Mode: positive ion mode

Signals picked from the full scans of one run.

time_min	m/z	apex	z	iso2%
6.08	113.966	7.6e1	-	-
6.08	1466.886	5.1e0	-	-
6.09	129.941	3.0e0	-	-
6.10	184.975	1.1e1	-	-
6.10	111.519	9.1e0	-	-
6.10	144.990	4.1e0	-	-
6.11	128.955	8.1e1	-	-
6.11	100.514	1.5e1	-	-
6.11	110.515	6.1e0	-	-
6.12	110.019	2.6e1	-	-
6.13	139.986	1.8e1	-	-
6.13	114.094	5.1e0	-	-
6.14	111.981	2.1e1	-	-
6.14	172.002	1.7e1	-	-
6.16	139.995	1.6e1	-	-
6.16	110.016	1.8e1	-	-
6.16	100.518	1.2e1	-	-
6.16	111.516	1.1e1	-	-
6.20	142.971	8.1e0	-	-
6.21	141.963	6.8e1	-	-
6.21	126.960	8.1e0	-	-
6.22	155.010	1.8e1	-	-
6.23	139.024	1.4e1	-	-
6.23	659.184	1.1e1	-	-
6.24	171.995	2.2e1	-	-
6.24	113.022	8.7e0	-	-
6.24	115.082	6.1e0	-	-
6.27	111.021	8.1e1	-	-
6.27	275.890	7.1e0	-	-
6.28	100.510	2.3e1	-	-
6.28	111.981	2.2e1	-	-
6.29	186.960	5.0e1	-	-
6.29	143.959	1.1e1	-	-
6.29	125.987	4.1e0	-	-
6.31	431.140	2.9e1	-	-
6.32	141.963	5.4e1	-	-
6.33	399.204	2.7e1	-	-
6.33	124.959	6.1e0	-	-
6.33	172.984	4.3e0	-	-
6.34	102.509	6.1e0	-	-
